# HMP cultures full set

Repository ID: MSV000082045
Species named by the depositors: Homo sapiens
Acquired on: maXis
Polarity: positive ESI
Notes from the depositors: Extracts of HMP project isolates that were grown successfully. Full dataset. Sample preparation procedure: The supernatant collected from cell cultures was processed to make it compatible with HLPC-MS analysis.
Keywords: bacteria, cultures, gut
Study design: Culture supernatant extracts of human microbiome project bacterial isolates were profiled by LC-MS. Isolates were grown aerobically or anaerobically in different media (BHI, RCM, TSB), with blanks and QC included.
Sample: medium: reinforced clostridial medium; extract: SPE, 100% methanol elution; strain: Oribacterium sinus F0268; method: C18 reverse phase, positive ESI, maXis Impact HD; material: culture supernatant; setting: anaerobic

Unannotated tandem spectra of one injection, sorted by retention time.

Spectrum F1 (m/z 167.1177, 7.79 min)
++++ (over 70%): 167.1189
+++ (30 to 70%): 120.0795 / 139.1243
++ (10 to 30%): 121.0865 / 125.0730 / 138.0481
+ (up to 10%): 84.9553 / 124.0843

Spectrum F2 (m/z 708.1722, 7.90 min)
++++ (over 70%): 708.1702
++ (10 to 30%): 225.0455 / 299.0659
+ (up to 10%): 223.0653 / 226.0439 / 227.0328 / 286.8197 / 300.0770 / 301.0688 / 357.0681 / 358.0696 / 361.0311 / 373.0846 / 432.0995 / 446.1422 / 448.1086 / 582.8815 / 588.3798

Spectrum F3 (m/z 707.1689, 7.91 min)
++++ (over 70%): 707.1695
++ (10 to 30%): 223.0634 / 225.0445 / 299.0606 / 355.0684 / 357.0704 / 372.1054 / 373.0979 / 431.0875
+ (up to 10%): 167.0568 / 224.0545 / 227.0459 / 267.0042 / 300.0603 / 301.0625 / 356.0696 / 361.0284 / 371.1066

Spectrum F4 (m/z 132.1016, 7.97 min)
++++ (over 70%): 86.0979
+++ (30 to 70%): 106.0151 / 109.0168 / 132.1047
++ (10 to 30%): 79.9957 / 88.9958 / 98.8708 / 101.0711 / 106.9820 / 114.9506 / 116.9697 / 117.0827 / 118.1176 / 121.0232
+ (up to 10%): 117.8851

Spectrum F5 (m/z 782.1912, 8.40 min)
++++ (over 70%): 782.1873
+++ (30 to 70%): 299.0616 / 373.0970
++ (10 to 30%): 207.0348 / 225.0453 / 227.0436 / 267.0020 / 283.0334 / 300.0667 / 301.0604 / 355.0699 / 356.0732 / 357.0707 / 358.0750 / 359.0326 / 371.0968 / 372.1028 / 447.1171

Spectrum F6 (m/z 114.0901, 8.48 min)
++++ (over 70%): 114.0903
++ (10 to 30%): 92.9480 / 96.0453 / 96.0807
+ (up to 10%): 99.0042 / 108.0123

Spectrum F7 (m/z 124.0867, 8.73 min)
++++ (over 70%): 124.0849
+ (up to 10%): 84.0438

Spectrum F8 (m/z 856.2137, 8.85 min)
++++ (over 70%): 225.0416 / 299.0627 / 373.1009 / 856.2020
+++ (30 to 70%): 167.0561 / 227.0390 / 285.0164 / 300.0641 / 301.0571 / 355.0695 / 356.0737 / 357.0683 / 361.0275 / 371.1028 / 372.1049 / 445.1205 / 447.1189
++ (10 to 30%): 431.0887

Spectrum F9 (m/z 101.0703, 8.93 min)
++++ (over 70%): 101.0720
++ (10 to 30%): 97.0093

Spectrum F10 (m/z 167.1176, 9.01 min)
++++ (over 70%): 120.0800 / 167.1209
+++ (30 to 70%): 124.0865 / 139.1257
++ (10 to 30%): 84.0790 / 85.0728 / 98.0948 / 103.0560
+ (up to 10%): 111.0878 / 126.0931

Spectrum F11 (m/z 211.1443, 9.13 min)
++++ (over 70%): 211.1456
++ (10 to 30%): 86.0999 / 114.0887
+ (up to 10%): 82.9438 / 98.0589 / 114.0566 / 128.0710 / 138.1263 / 143.0746 / 154.0707 / 167.1216 / 183.1603 / 193.1659

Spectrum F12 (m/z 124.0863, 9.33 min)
++++ (over 70%): 124.0864
+ (up to 10%): 107.0592

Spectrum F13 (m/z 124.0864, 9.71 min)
++++ (over 70%): 124.0865
+ (up to 10%): 107.0644
